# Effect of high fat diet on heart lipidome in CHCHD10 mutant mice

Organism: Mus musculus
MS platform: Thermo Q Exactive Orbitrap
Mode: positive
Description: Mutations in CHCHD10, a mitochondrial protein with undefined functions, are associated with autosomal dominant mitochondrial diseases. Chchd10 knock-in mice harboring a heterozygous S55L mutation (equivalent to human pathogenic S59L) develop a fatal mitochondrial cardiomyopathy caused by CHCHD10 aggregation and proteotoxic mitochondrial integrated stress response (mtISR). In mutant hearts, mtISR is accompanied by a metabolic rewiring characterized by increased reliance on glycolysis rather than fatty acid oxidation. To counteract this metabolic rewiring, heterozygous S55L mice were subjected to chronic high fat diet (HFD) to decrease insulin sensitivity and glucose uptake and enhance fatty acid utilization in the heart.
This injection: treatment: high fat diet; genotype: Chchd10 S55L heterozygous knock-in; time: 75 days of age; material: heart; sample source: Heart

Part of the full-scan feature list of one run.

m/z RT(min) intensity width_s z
856.5826 14.80 7.8e6 15 1
806.5676 14.87 6.1e8 13 1
828.5488 14.87 4.1e7 14 1
844.5231 14.87 9.7e6 14 1
832.5826 15.01 4.6e7 13 1
788.5211 15.05 4.9e7 14 1
780.5525 15.05 2.2e7 14 1
810.5001 15.05 9.9e6 13 1
689.5580 15.13 1.8e7 15 1
856.5831 15.28 1.0e7 13 1
804.5491 15.32 6.2e7 16 1
820.5230 15.32 1.5e7 16 1
782.5682 15.34 1.3e9 14 1
570.5465 15.36 1.6e7 14 1
847.6020 15.36 1.0e7 12 1
852.5571 15.40 6.2e6 14 1
768.5535 15.44 7.3e6 13 1
575.5027 15.48 1.4e7 12 1
764.5436 15.50 7.9e6 11 1
719.5688 15.54 1.2e7 14 1
531.4073 15.57 1.1e7 22 1
1181.7508 15.69 7.0e6 13 1
764.5210 15.73 3.0e7 13 1
755.5553 15.75 2.9e7 14 -
756.5543 15.77 4.7e7 14 1
858.5989 15.77 1.2e7 12 1
854.5647 15.85 1.9e7 10 1
744.5524 15.87 1.6e7 13 1
828.5492 15.96 6.0e7 20 1
844.5238 15.98 1.3e7 22 1
806.5683 16.00 2.6e9 13 1
759.5868 16.04 1.7e7 12 1
742.5606 16.04 6.7e6 10 1
570.5464 16.06 3.2e7 12 1
806.6314 16.06 1.1e7 14 -
770.5678 16.10 1.1e7 16 -
832.5830 16.14 2.7e8 29 1
740.5213 16.16 4.1e7 10 1
651.5338 16.16 7.7e6 12 1
928.5896 16.18 1.1e7 10 1
854.5647 16.20 1.2e7 13 1
772.5265 16.23 2.3e7 12 1
792.5893 16.31 7.3e6 13 1
706.5367 16.33 1.0e8 13 1
725.5552 16.33 5.9e7 9 1
703.5742 16.41 1.2e9 12 1
858.5988 16.43 2.1e7 13 1
858.5248 16.47 1.6e7 10 1
836.5420 16.49 2.3e8 13 1
651.5339 16.49 6.5e6 13 1
738.6459 16.52 2.3e8 13 1
732.5528 16.52 9.2e7 26 1
737.6401 16.52 1.0e7 14 -
804.5498 16.56 2.8e7 9 1
782.6276 16.58 1.4e7 15 -
782.5685 16.62 3.5e9 14 1
627.5338 16.70 4.3e8 11 1
904.5891 16.70 4.2e8 13 1
887.5628 16.70 2.1e8 11 1
729.5894 16.70 1.4e8 11 1
909.5444 16.71 1.2e7 16 -
808.5832 16.73 1.3e9 14 1
764.5215 16.77 5.7e8 9 1
930.6045 16.77 1.0e7 9 1
623.5029 16.77 9.6e6 9 1
653.5494 16.77 7.2e6 10 1
910.5471 16.77 6.6e6 16 1
834.5988 16.81 5.7e7 36 1
748.5267 16.85 1.2e7 10 -
790.5369 16.87 3.7e8 10 1
790.5728 16.93 3.4e8 11 1
780.5506 16.94 2.4e7 18 1
758.5687 16.96 4.7e9 14 1
758.5118 17.00 1.8e7 15 1
812.5421 17.02 1.0e8 14 1
880.5900 17.02 4.1e7 11 1
603.5341 17.04 5.6e7 11 1
577.5184 17.06 7.9e7 11 1
863.5634 17.06 2.2e7 11 1
766.5581 17.08 3.6e7 11 1
749.5332 17.08 1.5e7 14 1
784.5837 17.10 2.3e9 13 1
816.5881 17.10 4.1e7 13 1
820.5830 17.10 3.0e7 11 1
838.5573 17.12 2.8e7 11 1
816.5523 17.14 7.8e6 9 1
796.5813 17.23 8.6e6 12 1
705.5895 17.25 1.1e8 10 1
792.5887 17.29 2.8e8 10 1
762.5034 17.29 8.0e6 9 1
740.5216 17.31 2.3e8 10 1
818.6036 17.35 6.7e7 11 1
788.5438 17.35 5.4e7 13 1
830.5658 17.35 1.1e7 13 1
808.5835 17.37 1.1e9 13 1
720.5528 17.37 2.5e7 11 1
766.5375 17.40 4.1e8 11 1
625.5191 17.40 6.8e6 10 1
930.6049 17.42 7.6e6 11 1
653.5497 17.42 6.4e6 9 1
753.6127 17.44 4.2e8 11 1
752.6064 17.44 2.8e7 11 -
834.5989 17.46 1.0e8 22 1
717.5896 17.46 4.7e7 11 1
629.5496 17.48 5.5e7 10 1
906.6052 17.48 4.9e7 10 1
889.5787 17.48 2.5e7 10 1
792.5537 17.48 1.7e7 17 1
766.5729 17.50 5.5e8 11 1
746.5689 17.50 3.2e7 13 1
792.5885 17.60 2.4e8 13 1
796.5833 17.60 1.4e8 11 1
738.5042 17.60 6.5e6 9 1
716.5218 17.63 2.2e8 10 1
822.5988 17.65 1.9e7 11 1
692.5583 17.65 9.2e6 10 1
770.5085 17.67 1.5e7 13 1
743.6049 17.67 9.5e6 10 1
748.5268 17.69 8.9e8 10 1
747.6009 17.69 9.5e6 10 -
838.5578 17.71 9.0e7 13 1
778.5363 17.71 2.1e7 10 1
742.5380 17.73 2.8e8 10 1
814.5580 17.77 2.0e7 13 1
718.5735 17.77 6.2e6 16 1
774.5421 17.79 3.9e8 10 1
768.5892 17.81 2.8e8 8 1
796.5256 17.83 1.1e7 9 1
794.6045 17.84 2.5e8 9 1
742.5736 17.84 1.4e8 9 1
798.5995 17.84 2.0e7 10 1
804.5878 17.84 7.0e6 7 1
772.5841 17.86 2.5e8 10 1
820.6210 17.88 1.2e7 15 1
810.5998 17.90 3.5e8 14 1
860.6151 17.90 1.5e7 13 1
932.6217 17.94 1.6e7 10 1
655.5656 17.94 1.6e7 9 1
834.5997 17.96 4.1e9 13 1
856.5810 17.96 3.2e7 17 1
915.5966 17.96 6.8e6 10 1
766.5373 17.98 1.8e8 10 1
629.5494 17.98 2.5e7 10 1
906.6052 17.98 1.8e7 11 1
889.5794 18.00 1.2e7 9 1
536.1649 18.02 9.7e6 10 1
550.6278 18.02 7.2e6 10 1
711.5655 18.05 8.3e7 10 1
792.5529 18.07 1.4e8 10 1
792.5888 18.13 1.7e8 9 1
744.5888 18.13 6.6e7 9 1
769.5536 18.13 8.6e6 20 1
770.6039 18.15 2.8e7 9 1
746.5087 18.15 1.1e7 9 1
724.5272 18.17 3.4e8 10 1
754.5368 18.17 1.8e7 9 1
734.5688 18.21 2.0e9 9 1
840.5734 18.21 4.6e7 11 1
756.5500 18.21 1.7e7 9 1
822.5988 18.21 1.6e7 9 1
818.6042 18.21 1.3e7 13 1
772.5252 18.21 7.9e6 10 1
750.5423 18.25 2.4e8 10 1
798.5994 18.27 1.3e7 10 1
782.5662 18.28 1.7e7 11 1
760.5842 18.30 3.1e9 10 1
731.6056 18.30 5.0e8 10 1
513.5368 18.30 7.9e7 10 1
531.5473 18.30 4.1e7 10 1
605.5499 18.30 1.5e7 8 1
882.6064 18.30 8.9e6 10 1
777.5621 18.32 1.2e7 11 -
512.5305 18.32 6.4e6 8 -
760.5269 18.34 9.6e6 13 1
810.5999 18.40 5.9e9 13 1
832.5807 18.42 2.6e7 11 1
730.5382 18.44 1.1e7 11 1
820.6200 18.46 1.1e7 14 1
836.6146 18.48 5.8e8 11 1
794.6039 18.48 3.8e7 22 1
768.5535 18.49 2.8e7 10 1
792.5530 18.53 2.1e9 9 1
757.6212 18.53 1.2e8 8 1
700.5269 18.53 3.6e7 10 1
651.5344 18.53 2.8e7 9 1
752.5583 18.53 2.6e7 10 1
783.6378 18.53 1.1e7 8 1
818.5679 18.53 8.1e6 11 1
814.5337 18.55 2.0e7 9 1
762.5424 18.55 1.3e7 10 1
778.5737 18.55 1.0e7 7 1
790.5582 18.57 3.9e7 9 1
726.5430 18.57 2.3e7 9 1
809.6495 18.57 7.0e6 11 -
818.6051 18.61 1.8e7 13 1
786.5401 18.63 3.4e7 14 -
786.5240 18.65 5.5e7 14 1
786.5027 18.65 1.9e7 15 1
605.5492 18.65 7.5e6 13 1
786.6000 18.69 8.5e9 15 1
